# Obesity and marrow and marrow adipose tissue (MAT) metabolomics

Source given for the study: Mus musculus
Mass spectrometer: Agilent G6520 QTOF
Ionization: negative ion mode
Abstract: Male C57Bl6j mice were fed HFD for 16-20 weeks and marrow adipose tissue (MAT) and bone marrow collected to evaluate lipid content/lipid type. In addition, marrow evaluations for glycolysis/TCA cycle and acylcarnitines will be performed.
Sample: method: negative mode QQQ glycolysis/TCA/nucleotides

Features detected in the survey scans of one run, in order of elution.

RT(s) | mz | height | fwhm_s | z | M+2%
248 | 290.132 | 1.6e3 | 18 | - | -
248 | 275.118 | 1.5e3 | 8 | - | -
248 | 316.067 | 1.4e3 | 69 | - | -
248 | 415.194 | 1.3e3 | 9 | - | -
248 | 297.032 | 9.0e2 | 47 | - | -
248 | 372.142 | 8.9e2 | 27 | - | -
249 | 347.167 | 1.5e3 | 11 | - | -
250 | 330.977 | 1.5e3 | 64 | - | -
250 | 503.265 | 1.3e3 | 7 | - | -
250 | 529.276 | 9.8e2 | 6 | - | -
250 | 230.989 | 9.6e2 | 59 | - | -
250 | 276.935 | 9.1e2 | 133 | - | -
251 | 126.955 | 1.1e3 | 8 | - | -
251 | 128.035 | 1.0e3 | 59 | - | -
251 | 407.185 | 9.3e2 | 10 | - | -
252 | 227.203 | 1.7e3 | 65 | - | -
252 | 449.214 | 8.7e2 | 15 | - | -
252 | 444.240 | 7.6e2 | 4 | - | -
253 | 475.246 | 1.1e3 | 26 | - | -
253 | 549.272 | 8.9e2 | 16 | - | -
253 | 269.248 | 8.6e2 | 24 | - | -
253 | 583.313 | 7.6e2 | 58 | - | -
254 | 177.043 | 1.4e3 | 51 | - | -
254 | 299.201 | 1.3e3 | 23 | - | -
254 | 290.908 | 8.0e2 | 19 | - | -
255 | 325.184 | 1.1e3 | 25 | - | -
255 | 181.003 | 8.9e2 | 10 | - | -
255 | 280.988 | 8.0e2 | 27 | - | -
255 | 521.265 | 7.9e2 | 7 | - | -
255 | 389.022 | 7.8e2 | 43 | - | -
256 | 209.068 | 1.4e3 | 29 | - | -
256 | 491.253 | 1.3e3 | 25 | - | -
256 | 259.925 | 9.6e2 | 24 | - | -
256 | 301.220 | 8.1e2 | 11 | - | -
257 | 421.219 | 1.8e3 | 60 | - | -
257 | 250.982 | 1.1e3 | 93 | - | -
257 | 373.184 | 9.9e2 | 31 | - | -
257 | 289.911 | 9.5e2 | 103 | - | -
257 | 229.107 | 9.1e2 | 13 | - | -
257 | 358.160 | 8.5e2 | 18 | - | -
258 | 274.135 | 8.5e2 | 23 | - | -
259 | 417.207 | 1.4e3 | 8 | - | -
259 | 316.068 | 1.2e3 | 7 | - | -
259 | 297.030 | 1.1e3 | 14 | - | -
259 | 415.186 | 1.0e3 | 44 | - | -
259 | 505.258 | 8.5e2 | 9 | - | -
260 | 329.099 | 1.6e3 | 32 | - | -
260 | 329.158 | 1.0e3 | 54 | - | -
260 | 375.170 | 9.9e2 | 9 | - | -
260 | 488.273 | 9.4e2 | 6 | - | -
260 | 149.030 | 9.3e2 | 19 | - | -
260 | 318.069 | 7.8e2 | 29 | - | -
261 | 389.182 | 1.7e3 | 12 | - | -
261 | 171.139 | 1.3e3 | 14 | - | -
261 | 212.931 | 9.6e2 | 88 | - | -
261 | 431.194 | 8.6e2 | 7 | - | -
261 | 304.066 | 8.4e2 | 22 | - | -
262 | 253.018 | 9.5e2 | 18 | - | -
262 | 449.206 | 8.9e2 | 7 | - | -
262 | 495.243 | 7.6e2 | 15 | - | -
263 | 317.114 | 9.8e2 | 10 | - | -
263 | 243.117 | 9.2e2 | 11 | - | -
264 | 479.242 | 9.5e2 | 14 | - | -
264 | 459.225 | 8.6e2 | 17 | - | -
265 | 160.843 | 1.6e3 | 140 | - | -
265 | 388.135 | 1.1e3 | 11 | - | -
265 | 259.922 | 9.6e2 | 30 | - | -
265 | 377.182 | 8.4e2 | 11 | - | -
266 | 259.121 | 1.8e3 | 19 | - | -
266 | 435.221 | 1.5e3 | 30 | - | -
266 | 405.197 | 1.4e3 | 13 | - | -
266 | 472.247 | 1.1e3 | 37 | - | -
266 | 461.248 | 1.0e3 | 8 | - | -
266 | 280.985 | 9.2e2 | 44 | - | -
266 | 401.196 | 8.6e2 | 28 | - | -
267 | 509.256 | 1.0e3 | 41 | - | -
267 | 367.119 | 9.8e2 | 15 | - | -
267 | 565.283 | 8.6e2 | 13 | - | -
267 | 303.142 | 8.3e2 | 25 | - | -
267 | 379.168 | 8.3e2 | 10 | - | -
267 | 394.977 | 7.8e2 | 27 | - | -
268 | 230.988 | 1.1e3 | 17 | - | -
268 | 493.245 | 8.5e2 | 8 | - | -
268 | 331.923 | 8.2e2 | 51 | - | -
268 | 262.069 | 7.6e2 | 25 | - | -
269 | 271.118 | 1.2e3 | 30 | - | -
270 | 345.160 | 1.4e3 | 20 | - | -
270 | 419.211 | 1.1e3 | 12 | - | -
270 | 337.901 | 7.8e2 | 77 | - | -
271 | 360.170 | 8.1e2 | 11 | - | -
272 | 433.207 | 1.6e3 | 6 | - | -
272 | 461.256 | 1.1e3 | 6 | - | -
272 | 365.032 | 1.0e3 | 56 | - | -
272 | 431.197 | 9.3e2 | 9 | - | -
272 | 313.150 | 8.1e2 | 16 | - | -
273 | 529.286 | 1.1e3 | 54 | - | -
273 | 195.035 | 9.0e2 | 25 | - | -
273 | 517.272 | 8.7e2 | 33 | - | -
273 | 326.028 | 8.3e2 | 10 | - | -
274 | 405.205 | 1.2e3 | 18 | - | -
275 | 366.890 | 1.2e3 | 115 | - | -
275 | 173.081 | 1.1e3 | 23 | - | -
275 | 451.211 | 8.5e2 | 17 | - | -
275 | 488.275 | 8.5e2 | 17 | - | -
276 | 489.274 | 1.4e3 | 41 | - | -
276 | 502.256 | 9.4e2 | 24 | - | -
276 | 287.138 | 9.1e2 | 10 | - | -
276 | 290.912 | 8.5e2 | 11 | - | -
276 | 280.990 | 8.3e2 | 11 | - | -
276 | 463.238 | 8.0e2 | 19 | - | -
277 | 391.183 | 8.0e2 | 9 | - | -
278 | 276.053 | 1.4e3 | 42 | - | -
279 | 241.219 | 1.3e3 | 120 | - | -
279 | 171.104 | 1.1e3 | 18 | - | -
280 | 243.124 | 1.9e3 | 17 | - | -
280 | 419.216 | 1.4e3 | 28 | - | -
280 | 326.023 | 9.6e2 | 10 | - | -
280 | 253.219 | 9.5e2 | 29 | - | -
280 | 180.992 | 8.7e2 | 56 | - | -
281 | 275.115 | 1.6e3 | 17 | - | -
281 | 377.177 | 1.1e3 | 10 | - | -
281 | 587.347 | 8.6e2 | 47 | - | -
282 | 375.173 | 1.4e3 | 37 | - | -
282 | 291.109 | 1.2e3 | 9 | - | -
282 | 290.908 | 8.7e2 | 15 | - | -
282 | 164.838 | 8.0e2 | 26 | - | -
283 | 250.984 | 1.3e3 | 22 | - | -
283 | 209.067 | 1.2e3 | 18 | - | -
283 | 169.089 | 1.2e3 | 17 | - | -
283 | 268.903 | 9.5e2 | 111 | - | -
283 | 365.036 | 7.8e2 | 9 | - | -
284 | 250.042 | 1.2e3 | 14 | - | -
284 | 305.126 | 1.1e3 | 28 | - | -
284 | 470.258 | 1.1e3 | 19 | - | -
284 | 507.248 | 9.8e2 | 12 | - | -
284 | 447.226 | 9.3e2 | 22 | - | -
284 | 315.138 | 9.1e2 | 9 | - | -
284 | 303.231 | 8.9e2 | 40 | - | -
284 | 303.135 | 8.5e2 | 17 | - | -
284 | 291.115 | 8.2e2 | 10 | - | -
285 | 299.202 | 1.3e3 | 32 | - | -
285 | 281.250 | 1.2e3 | 35 | - | -
285 | 227.095 | 1.2e3 | 11 | - | -
285 | 211.933 | 1.1e3 | 157 | - | -
286 | 313.910 | 9.3e2 | 83 | - | -
286 | 417.198 | 8.8e2 | 31 | - | -
287 | 188.987 | 8.8e2 | 11 | - | -
287 | 458.226 | 8.2e2 | 27 | - | -
288 | 303.140 | 9.3e2 | 8 | - | -
288 | 461.264 | 9.2e2 | 22 | - | -
288 | 445.237 | 9.1e2 | 6 | - | -
288 | 297.035 | 7.7e2 | 12 | - | -
289 | 177.042 | 1.4e3 | 28 | - | -
289 | 356.998 | 1.2e3 | 85 | - | -
289 | 451.220 | 8.3e2 | 25 | - | -
290 | 129.093 | 1.9e3 | 11 | - | -
290 | 325.185 | 1.2e3 | 33 | - | -
290 | 329.926 | 7.8e2 | 12 | - | -
291 | 449.219 | 9.4e2 | 29 | - | -
293 | 209.070 | 1.2e3 | 12 | - | -
293 | 359.169 | 1.1e3 | 16 | - | -
293 | 341.039 | 9.3e2 | 27 | - | -
294 | 241.109 | 1.0e3 | 16 | - | -
294 | 335.907 | 9.5e2 | 34 | - | -
295 | 307.143 | 1.3e3 | 9 | - | -
295 | 347.091 | 9.3e2 | 8 | - | -
295 | 291.108 | 8.3e2 | 7 | - | -
295 | 241.112 | 7.8e2 | 10 | - | -
296 | 250.980 | 1.1e3 | 7 | - | -
296 | 405.206 | 7.7e2 | 20 | - | -
297 | 136.937 | 8.3e2 | 68 | - | -
298 | 304.065 | 8.3e2 | 46 | - | -
298 | 331.921 | 8.1e2 | 9 | - | -
299 | 301.135 | 1.2e3 | 28 | - | -
299 | 303.144 | 1.0e3 | 11 | - | -
299 | 153.092 | 8.3e2 | 24 | - | -
300 | 501.259 | 9.8e2 | 13 | - | -
300 | 339.110 | 8.1e2 | 7 | - | -
300 | 290.912 | 8.0e2 | 18 | - | -
301 | 329.098 | 1.4e3 | 9 | - | -
301 | 335.903 | 8.1e2 | 20 | - | -
302 | 263.055 | 1.3e3 | 10 | - | -
302 | 415.186 | 8.7e2 | 7 | - | -
302 | 587.348 | 7.9e2 | 27 | - | -
303 | 332.919 | 1.2e3 | 99 | - | -
304 | 276.051 | 1.2e3 | 16 | - | -
304 | 291.104 | 8.9e2 | 9 | - | -
304 | 199.171 | 7.6e2 | 39 | - | -
305 | 297.031 | 8.8e2 | 46 | - | -
305 | 155.109 | 8.4e2 | 9 | - | -
306 | 119.020 | 1.8e3 | 185 | - | -
306 | 327.024 | 1.5e3 | 5 | - | -
307 | 289.126 | 1.8e3 | 20 | - | -
307 | 253.017 | 1.0e3 | 4 | - | -
307 | 363.175 | 8.3e2 | 15 | - | -
308 | 396.868 | 1.1e3 | 101 | - | -
309 | 489.279 | 9.9e2 | 10 | - | -
310 | 299.204 | 1.6e3 | 46 | - | -
310 | 341.033 | 1.0e3 | 19 | - | -
310 | 250.040 | 1.0e3 | 12 | - | -
